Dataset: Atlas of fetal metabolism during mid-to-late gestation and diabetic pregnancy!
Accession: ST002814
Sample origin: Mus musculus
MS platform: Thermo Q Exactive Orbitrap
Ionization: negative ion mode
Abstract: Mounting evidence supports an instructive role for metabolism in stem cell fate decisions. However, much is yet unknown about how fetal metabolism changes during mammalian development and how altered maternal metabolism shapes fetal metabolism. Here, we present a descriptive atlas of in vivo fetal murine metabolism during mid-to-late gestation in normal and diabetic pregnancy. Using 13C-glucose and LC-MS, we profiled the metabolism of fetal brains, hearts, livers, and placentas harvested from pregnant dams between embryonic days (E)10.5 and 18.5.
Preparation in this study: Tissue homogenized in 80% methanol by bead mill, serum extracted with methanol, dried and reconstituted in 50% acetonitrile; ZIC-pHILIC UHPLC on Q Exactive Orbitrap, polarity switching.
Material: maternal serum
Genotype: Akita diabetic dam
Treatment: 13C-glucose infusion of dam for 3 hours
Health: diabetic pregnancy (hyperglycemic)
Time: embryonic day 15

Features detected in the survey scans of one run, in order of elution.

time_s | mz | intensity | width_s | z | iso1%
410 | 134.893 | 7.4e4 | 31 | - | -
410 | 100.969 | 7.0e4 | 18 | - | -
414 | 298.113 | 4.6e5 | 42 | 1 | 28
414 | 265.996 | 2.9e5 | 24 | - | -
414 | 91.029 | 2.7e5 | 15 | - | -
414 | 304.133 | 1.3e5 | 33 | - | -
414 | 301.123 | 6.4e4 | 21 | - | -
417 | 399.092 | 3.1e5 | 12 | - | -
417 | 217.061 | 3.1e5 | 30 | - | -
417 | 381.133 | 2.5e5 | 18 | 1 | 35
417 | 196.063 | 1.6e5 | 34 | - | -
417 | 388.123 | 1.5e5 | 12 | - | -
417 | 96.920 | 1.4e5 | 30 | - | -
417 | 196.023 | 1.4e5 | 12 | - | -
417 | 124.999 | 1.3e5 | 21 | - | -
417 | 306.011 | 1.2e5 | 34 | - | -
417 | 161.007 | 9.8e4 | 18 | - | -
417 | 196.126 | 9.7e4 | 18 | - | -
417 | 157.049 | 7.3e4 | 51 | - | -
417 | 197.129 | 5.6e4 | 12 | - | -
420 | 195.080 | 4.1e5 | 24 | 1 | 24
420 | 403.052 | 4.0e5 | 15 | - | -
420 | 194.977 | 3.1e5 | 13 | 1 | 23
420 | 387.111 | 3.0e5 | 18 | - | -
420 | 195.042 | 2.8e5 | 12 | - | -
420 | 376.116 | 2.7e5 | 18 | - | -
420 | 292.071 | 2.7e5 | 18 | - | -
420 | 215.060 | 2.6e5 | 27 | - | -
420 | 212.019 | 2.6e5 | 15 | - | -
420 | 377.119 | 2.1e5 | 18 | - | -
420 | 378.122 | 2.1e5 | 18 | - | -
420 | 190.037 | 2.0e5 | 15 | - | -
420 | 280.063 | 1.9e5 | 18 | - | -
420 | 388.114 | 1.8e5 | 18 | - | -
420 | 195.038 | 1.5e5 | 18 | - | -
420 | 108.900 | 1.4e5 | 30 | - | -
420 | 154.040 | 1.2e5 | 21 | - | -
420 | 195.069 | 1.2e5 | 18 | - | -
420 | 110.897 | 1.2e5 | 27 | - | -
420 | 294.068 | 1.0e5 | 12 | - | -
420 | 197.026 | 8.8e4 | 15 | - | -
420 | 217.055 | 8.7e4 | 39 | - | -
420 | 352.092 | 7.4e4 | 15 | - | -
423 | 216.943 | 4.3e5 | 49 | - | -
423 | 220.964 | 4.1e5 | 46 | - | -
423 | 215.011 | 3.9e5 | 37 | 1 | 22
423 | 353.088 | 3.7e5 | 18 | 1 | 35
423 | 215.950 | 3.1e5 | 49 | - | -
423 | 121.040 | 2.9e5 | 12 | - | -
423 | 195.120 | 2.8e5 | 24 | - | -
423 | 372.119 | 2.4e5 | 43 | - | -
423 | 293.009 | 2.4e5 | 30 | - | -
423 | 318.094 | 2.2e5 | 25 | - | -
423 | 170.056 | 1.7e5 | 21 | - | -
423 | 403.080 | 1.4e5 | 25 | - | -
423 | 221.075 | 1.4e5 | 31 | - | -
423 | 233.042 | 1.2e5 | 34 | - | -
423 | 221.031 | 1.1e5 | 30 | - | -
423 | 295.006 | 1.1e5 | 21 | - | -
423 | 155.058 | 1.1e5 | 12 | - | -
423 | 468.147 | 1.0e5 | 33 | - | -
423 | 196.044 | 1.0e5 | 24 | - | -
423 | 409.100 | 9.5e4 | 12 | - | -
423 | 395.138 | 8.7e4 | 15 | - | -
423 | 176.055 | 8.0e4 | 24 | - | -
423 | 347.073 | 6.2e4 | 30 | - | -
426 | 288.084 | 5.3e5 | 21 | - | -
426 | 215.045 | 4.9e5 | 46 | - | -
426 | 221.137 | 4.6e5 | 37 | - | -
426 | 193.034 | 4.6e5 | 45 | - | -
426 | 223.055 | 4.5e5 | 34 | - | -
426 | 318.040 | 4.1e5 | 18 | 1 | 27
426 | 103.029 | 3.9e5 | 15 | - | -
426 | 334.124 | 3.4e5 | 27 | - | -
426 | 215.048 | 2.5e5 | 42 | - | -
426 | 216.043 | 2.3e5 | 37 | - | -
426 | 285.074 | 2.1e5 | 18 | - | -
426 | 223.057 | 2.0e5 | 37 | - | -
426 | 462.127 | 2.0e5 | 18 | - | -
426 | 103.997 | 1.9e5 | 63 | - | -
426 | 89.013 | 1.9e5 | 34 | - | -
426 | 470.112 | 1.7e5 | 15 | - | -
426 | 221.083 | 1.4e5 | 18 | - | -
426 | 223.135 | 1.3e5 | 37 | - | -
426 | 324.061 | 1.3e5 | 21 | - | -
426 | 340.144 | 1.1e5 | 30 | - | -
426 | 289.061 | 9.7e4 | 81 | - | -
426 | 154.111 | 8.8e4 | 12 | - | -
426 | 220.003 | 7.6e4 | 21 | - | -
426 | 310.114 | 6.8e4 | 15 | - | -
429 | 163.051 | 5.2e5 | 15 | - | -
429 | 215.054 | 4.7e5 | 21 | 1 | 24
429 | 166.037 | 4.0e5 | 12 | - | -
429 | 297.107 | 3.7e5 | 18 | - | -
429 | 372.127 | 3.7e5 | 46 | - | -
429 | 216.024 | 2.4e5 | 40 | - | -
429 | 376.134 | 2.3e5 | 46 | - | -
429 | 215.014 | 2.3e5 | 43 | - | -
429 | 183.961 | 2.2e5 | 30 | - | -
429 | 225.053 | 2.1e5 | 40 | - | -
429 | 215.006 | 2.0e5 | 37 | - | -
429 | 218.007 | 1.8e5 | 28 | - | -
429 | 218.126 | 1.8e5 | 30 | - | -
429 | 217.075 | 1.7e5 | 30 | - | -
429 | 89.033 | 1.7e5 | 30 | - | -
429 | 182.937 | 1.5e5 | 91 | - | -
429 | 292.034 | 1.5e5 | 63 | - | -
429 | 113.010 | 1.0e5 | 27 | - | -
429 | 217.958 | 9.4e4 | 18 | - | -
429 | 476.132 | 8.6e4 | 12 | - | -
432 | 221.018 | 4.4e5 | 30 | - | -
432 | 282.051 | 3.6e5 | 24 | - | -
432 | 89.042 | 3.6e5 | 15 | - | -
432 | 221.063 | 3.4e5 | 40 | - | -
432 | 220.967 | 2.8e5 | 21 | - | -
432 | 308.117 | 2.7e5 | 24 | - | -
432 | 386.144 | 2.7e5 | 18 | - | -
432 | 133.040 | 2.3e5 | 18 | - | -
432 | 89.014 | 2.2e5 | 36 | - | -
432 | 255.075 | 2.2e5 | 12 | - | -
432 | 413.098 | 1.3e5 | 12 | - | -
432 | 268.102 | 1.3e5 | 21 | - | -
432 | 223.138 | 1.2e5 | 37 | - | -
432 | 217.012 | 1.0e5 | 18 | - | -
432 | 546.170 | 7.3e4 | 27 | - | -
432 | 219.070 | 7.3e4 | 40 | - | -
435 | 221.088 | 5.3e5 | 30 | - | -
435 | 313.134 | 4.8e5 | 21 | 1 | 31
435 | 505.104 | 4.8e5 | 18 | - | -
435 | 124.000 | 4.7e5 | 15 | - | -
435 | 73.019 | 4.7e5 | 36 | - | -
435 | 214.988 | 4.5e5 | 24 | 1 | 20
435 | 407.078 | 4.3e5 | 18 | - | -
435 | 511.158 | 4.2e5 | 15 | - | -
435 | 124.010 | 3.7e5 | 15 | - | -
435 | 228.080 | 3.0e5 | 27 | - | -
435 | 150.047 | 2.7e5 | 30 | - | -
435 | 630.118 | 2.5e5 | 15 | - | -
435 | 432.127 | 2.5e5 | 21 | - | -
435 | 218.077 | 2.3e5 | 43 | - | -
435 | 636.172 | 2.2e5 | 18 | - | -
435 | 166.061 | 2.0e5 | 27 | - | -
435 | 309.120 | 2.0e5 | 24 | - | -
435 | 125.016 | 1.8e5 | 21 | - | -
435 | 279.075 | 1.7e5 | 21 | - | -
435 | 433.130 | 1.5e5 | 15 | - | -
435 | 217.955 | 1.3e5 | 48 | - | -
435 | 221.007 | 1.3e5 | 37 | - | -
435 | 222.960 | 1.3e5 | 42 | - | -
435 | 380.090 | 1.2e5 | 15 | - | -
435 | 438.147 | 1.1e5 | 12 | - | -
435 | 179.062 | 1.0e5 | 24 | - | -
435 | 390.142 | 9.0e4 | 33 | - | -
435 | 396.016 | 8.2e4 | 18 | - | -
435 | 92.042 | 7.8e4 | 24 | - | -
435 | 187.079 | 7.5e4 | 18 | - | -
435 | 199.169 | 5.9e4 | 27 | - | -
438 | 121.040 | 5.1e5 | 24 | - | -
438 | 122.043 | 5.0e5 | 30 | - | -
438 | 136.050 | 4.9e5 | 36 | - | -
438 | 79.955 | 4.8e5 | 30 | - | -
438 | 368.148 | 4.5e5 | 24 | 1 | 18
438 | 215.074 | 3.9e5 | 21 | 1 | 26
438 | 132.037 | 3.7e5 | 30 | - | -
438 | 222.061 | 3.5e5 | 36 | - | -
438 | 499.049 | 3.5e5 | 15 | - | -
438 | 125.003 | 2.8e5 | 27 | - | -
438 | 223.084 | 1.8e5 | 40 | - | -
438 | 99.007 | 1.6e5 | 33 | - | -
438 | 294.027 | 1.6e5 | 30 | - | -
438 | 87.035 | 1.5e5 | 21 | - | -
438 | 299.097 | 1.4e5 | 24 | - | -
438 | 97.019 | 1.3e5 | 39 | - | -
438 | 221.095 | 1.3e5 | 39 | - | -
438 | 218.021 | 1.3e5 | 30 | - | -
438 | 218.004 | 1.2e5 | 15 | - | -
438 | 225.060 | 1.2e5 | 36 | - | -
438 | 223.010 | 1.2e5 | 15 | - | -
438 | 152.054 | 9.8e4 | 33 | - | -
438 | 71.019 | 9.5e4 | 21 | - | -
438 | 374.035 | 9.4e4 | 18 | - | -
438 | 219.121 | 7.4e4 | 24 | - | -
441 | 371.158 | 4.1e5 | 27 | - | -
441 | 117.036 | 3.6e5 | 24 | - | -
441 | 125.023 | 2.8e5 | 36 | - | -
441 | 100.029 | 2.7e5 | 30 | - | -
441 | 83.012 | 2.6e5 | 30 | - | -
441 | 215.079 | 2.2e5 | 39 | - | -
441 | 73.028 | 2.1e5 | 39 | - | -
441 | 89.000 | 2.1e5 | 24 | - | -
441 | 151.051 | 2.0e5 | 30 | - | -
441 | 124.012 | 2.0e5 | 27 | - | -
441 | 178.990 | 2.0e5 | 27 | - | -
441 | 96.016 | 1.9e5 | 27 | - | -
441 | 492.117 | 1.9e5 | 27 | 1 | 50
441 | 86.031 | 1.9e5 | 36 | - | -
441 | 181.037 | 1.8e5 | 18 | - | -
441 | 124.026 | 1.6e5 | 24 | - | -
441 | 202.071 | 1.6e5 | 21 | - | -
441 | 179.063 | 1.5e5 | 18 | - | -
441 | 182.896 | 1.4e5 | 98 | - | -
441 | 165.057 | 1.4e5 | 36 | - | -
441 | 134.043 | 1.3e5 | 33 | - | -
441 | 471.068 | 1.2e5 | 12 | - | -
441 | 286.977 | 1.2e5 | 24 | - | -
441 | 521.030 | 1.1e5 | 15 | - | -
441 | 141.015 | 1.1e5 | 33 | - | -
441 | 97.028 | 1.1e5 | 24 | - | -
441 | 223.063 | 1.0e5 | 24 | - | -
441 | 101.024 | 9.7e4 | 30 | - | -
441 | 395.094 | 9.7e4 | 27 | - | -
441 | 269.086 | 9.3e4 | 18 | - | -
441 | 100.996 | 8.6e4 | 24 | - | -
441 | 126.026 | 8.3e4 | 21 | - | -
441 | 217.947 | 7.0e4 | 40 | - | -
441 | 220.074 | 6.0e4 | 37 | - | -
444 | 221.014 | 3.5e5 | 18 | - | -
444 | 146.058 | 3.2e5 | 18 | - | -
444 | 270.076 | 3.1e5 | 24 | - | -
444 | 90.017 | 2.6e5 | 33 | - | -
444 | 179.027 | 1.9e5 | 39 | - | -
444 | 112.050 | 1.7e5 | 51 | - | -
444 | 72.992 | 1.5e5 | 51 | - | -
444 | 129.037 | 1.4e5 | 27 | - | -
444 | 88.010 | 1.3e5 | 33 | - | -
444 | 87.026 | 9.8e4 | 21 | - | -
444 | 101.012 | 9.4e4 | 27 | - | -
444 | 71.006 | 8.9e4 | 24 | - | -
444 | 119.019 | 8.5e4 | 24 | - | -
447 | 123.989 | 5.5e5 | 15 | - | -
447 | 145.079 | 5.3e5 | 21 | 1 | 16
447 | 330.140 | 4.8e5 | 21 | - | -
447 | 292.057 | 4.6e5 | 18 | - | -
447 | 371.116 | 3.7e5 | 48 | - | -
447 | 188.102 | 3.2e5 | 21 | - | -
447 | 375.129 | 3.2e5 | 45 | - | -
447 | 379.144 | 2.5e5 | 45 | - | -
447 | 113.034 | 2.5e5 | 21 | - | -
447 | 145.054 | 2.5e5 | 27 | - | -
447 | 128.053 | 2.4e5 | 21 | - | -
447 | 203.019 | 2.1e5 | 21 | - | -
447 | 382.047 | 1.4e5 | 27 | - | -
447 | 147.047 | 1.4e5 | 27 | - | -
447 | 218.066 | 1.3e5 | 48 | - | -
447 | 115.038 | 1.3e5 | 51 | - | -
447 | 129.056 | 1.3e5 | 21 | - | -
447 | 272.999 | 1.2e5 | 21 | - | -
447 | 554.190 | 1.2e5 | 39 | - | -
447 | 498.138 | 1.2e5 | 27 | - | -
447 | 277.058 | 8.7e4 | 24 | - | -
447 | 191.055 | 8.1e4 | 24 | - | -
450 | 145.106 | 2.9e5 | 24 | - | -
450 | 335.094 | 2.8e5 | 30 | - | -
450 | 547.166 | 2.3e5 | 42 | - | -
450 | 317.128 | 2.3e5 | 15 | - | -
450 | 194.978 | 1.8e5 | 33 | - | -
450 | 195.018 | 1.5e5 | 27 | - | -
450 | 167.042 | 1.3e5 | 21 | - | -
450 | 356.148 | 9.7e4 | 15 | - | -
450 | 268.094 | 9.6e4 | 12 | - | -
450 | 199.054 | 5.6e4 | 15 | - | -
453 | 145.013 | 4.5e5 | 51 | - | -
453 | 175.071 | 2.5e5 | 15 | - | -
453 | 145.042 | 2.5e5 | 21 | - | -
453 | 217.081 | 2.4e5 | 18 | - | -
453 | 272.107 | 1.9e5 | 15 | - | -
453 | 273.006 | 1.9e5 | 18 | - | -
453 | 267.090 | 1.8e5 | 15 | - | -
453 | 114.018 | 1.6e5 | 18 | - | -
453 | 549.173 | 1.5e5 | 36 | - | -
453 | 275.045 | 1.3e5 | 98 | - | -
453 | 182.991 | 1.2e5 | 18 | - | -
453 | 314.117 | 1.1e5 | 15 | - | -
453 | 494.124 | 8.3e4 | 15 | - | -
453 | 269.097 | 8.3e4 | 12 | - | -
453 | 194.037 | 6.8e4 | 36 | - | -
456 | 312.092 | 3.8e5 | 9 | - | -
456 | 168.023 | 3.5e5 | 18 | - | -
456 | 343.044 | 2.8e5 | 12 | - | -
456 | 294.075 | 2.4e5 | 12 | - | -
456 | 171.018 | 2.3e5 | 15 | - | -
456 | 225.098 | 1.9e5 | 21 | - | -
456 | 144.005 | 1.5e5 | 60 | - | -
456 | 371.081 | 1.3e5 | 12 | - | -
456 | 145.049 | 1.2e5 | 42 | - | -
456 | 137.006 | 8.2e4 | 12 | - | -
459 | 460.098 | 4.1e5 | 15 | - | -
459 | 189.058 | 3.5e5 | 15 | - | -
459 | 190.062 | 2.9e5 | 15 | - | -
459 | 420.565 | 2.1e5 | 12 | - | -
459 | 444.170 | 1.4e5 | 21 | - | -
459 | 107.028 | 1.0e5 | 12 | - | -
459 | 191.065 | 9.7e4 | 21 | - | -
462 | 583.171 | 3.7e5 | 27 | - | -
462 | 545.102 | 2.9e5 | 18 | - | -
462 | 422.070 | 2.8e5 | 12 | - | -
462 | 461.082 | 2.6e5 | 12 | - | -
462 | 130.999 | 2.1e5 | 21 | - | -
462 | 689.154 | 2.1e5 | 12 | - | -
462 | 163.998 | 1.8e5 | 18 | - | -
462 | 182.935 | 1.7e5 | 67 | - | -
462 | 597.932 | 1.4e5 | 15 | - | -
465 | 73.231 | 4.9e5 | 12 | - | -
465 | 291.104 | 4.7e5 | 30 | - | -
465 | 72.771 | 4.2e5 | 30 | - | -
465 | 839.128 | 4.2e5 | 12 | - | -
465 | 462.066 | 4.1e5 | 12 | - | -
465 | 273.072 | 3.6e5 | 24 | - | -
465 | 725.058 | 3.5e5 | 15 | - | -
465 | 513.084 | 3.2e5 | 12 | - | -
465 | 329.531 | 3.0e5 | 15 | - | -
465 | 616.094 | 2.9e5 | 15 | - | -
465 | 328.997 | 2.7e5 | 27 | - | -
465 | 163.993 | 2.6e5 | 15 | - | -
465 | 73.230 | 1.5e5 | 18 | - | -
465 | 90.970 | 1.4e5 | 21 | - | -
465 | 175.023 | 1.2e5 | 15 | - | -
465 | 540.116 | 1.1e5 | 27 | - | -
468 | 496.042 | 4.8e5 | 24 | - | -
468 | 337.018 | 4.4e5 | 18 | - | -
468 | 816.094 | 3.8e5 | 15 | 2 | 73
468 | 663.058 | 3.7e5 | 15 | - | -
468 | 169.975 | 3.5e5 | 21 | - | -
468 | 168.005 | 3.5e5 | 21 | - | -
468 | 311.017 | 2.8e5 | 18 | - | -
468 | 896.900 | 2.5e5 | 21 | 2 | 111
468 | 284.031 | 2.3e5 | 15 | - | -
468 | 244.000 | 1.7e5 | 18 | - | -
468 | 283.018 | 1.3e5 | 31 | - | -
468 | 140.001 | 1.2e5 | 21 | - | -
468 | 73.342 | 1.0e5 | 12 | - | -
468 | 214.047 | 8.9e4 | 18 | - | -
468 | 143.081 | 7.1e4 | 28 | - | -
471 | 328.951 | 5.0e5 | 15 | - | -
471 | 163.982 | 4.9e5 | 15 | - | -
471 | 163.995 | 4.8e5 | 18 | - | -
471 | 291.017 | 4.5e5 | 18 | - | -
471 | 328.990 | 4.5e5 | 24 | - | -
471 | 329.112 | 4.4e5 | 21 | - | -
471 | 312.986 | 4.3e5 | 18 | - | -
471 | 164.040 | 4.2e5 | 21 | - | -
471 | 291.050 | 4.2e5 | 27 | - | -
471 | 164.019 | 4.0e5 | 21 | - | -
471 | 291.153 | 4.0e5 | 24 | - | -
471 | 123.042 | 3.7e5 | 24 | - | -
471 | 329.061 | 3.6e5 | 21 | - | -
471 | 823.150 | 3.4e5 | 15 | 1 | 69
471 | 321.040 | 3.4e5 | 15 | - | -
471 | 291.109 | 3.1e5 | 21 | - | -
471 | 808.105 | 3.0e5 | 15 | 2 | 103
471 | 155.998 | 2.9e5 | 31 | 2 | 34
471 | 164.027 | 2.5e5 | 18 | - | -
471 | 156.027 | 2.2e5 | 27 | - | -
471 | 459.120 | 2.2e5 | 15 | 1 | 39
471 | 438.065 | 1.8e5 | 18 | - | -
471 | 576.089 | 1.8e5 | 12 | 2 | 95
471 | 145.538 | 1.7e5 | 21 | - | -
471 | 183.990 | 1.5e5 | 18 | - | -
471 | 476.082 | 1.3e5 | 18 | - | -
471 | 976.126 | 1.1e5 | 22 | - | -
471 | 291.952 | 1.1e5 | 24 | - | -
471 | 71.566 | 9.0e4 | 12 | - | -
471 | 91.020 | 8.9e4 | 33 | - | -
471 | 74.023 | 7.3e4 | 37 | - | -
471 | 73.021 | 5.3e4 | 24 | - | -
474 | 146.044 | 5.4e5 | 27 | - | -
474 | 957.147 | 5.0e5 | 18 | 1 | 62
474 | 312.911 | 4.7e5 | 16 | - | -
474 | 605.141 | 4.2e5 | 21 | 1 | 32
474 | 328.947 | 4.2e5 | 27 | - | -
474 | 163.981 | 4.1e5 | 15 | - | -
474 | 291.013 | 4.1e5 | 18 | - | -
474 | 248.017 | 3.7e5 | 15 | - | -
474 | 78.263 | 3.6e5 | 22 | - | -
474 | 313.076 | 3.4e5 | 19 | - | -
474 | 164.016 | 3.2e5 | 24 | - | -
474 | 493.114 | 2.8e5 | 18 | 1 | 47
474 | 647.080 | 2.7e5 | 15 | - | -
474 | 313.092 | 2.7e5 | 19 | - | -
474 | 313.125 | 2.3e5 | 25 | - | -
474 | 247.016 | 2.0e5 | 18 | - | -
474 | 71.454 | 1.6e5 | 15 | - | -
474 | 800.618 | 1.5e5 | 19 | 2 | 113
474 | 247.517 | 1.3e5 | 18 | - | -
474 | 153.997 | 1.1e5 | 19 | - | -
474 | 665.069 | 1.1e5 | 37 | - | -
474 | 187.071 | 9.6e4 | 24 | - | -
474 | 110.007 | 9.6e4 | 28 | - | -
474 | 295.039 | 7.7e4 | 16 | - | -
474 | 86.022 | 6.9e4 | 18 | - | -
477 | 155.971 | 4.1e5 | 18 | - | -
477 | 495.039 | 3.3e5 | 16 | - | -
477 | 941.168 | 2.0e5 | 19 | - | -
477 | 291.123 | 1.9e5 | 27 | - | -
477 | 256.054 | 1.2e5 | 16 | - | -
477 | 228.022 | 1.1e5 | 16 | - | -
477 | 470.081 | 1.1e5 | 19 | - | -
477 | 943.168 | 1.0e5 | 22 | - | -
477 | 233.153 | 8.7e4 | 131 | - | -
477 | 156.968 | 7.5e4 | 16 | - | -
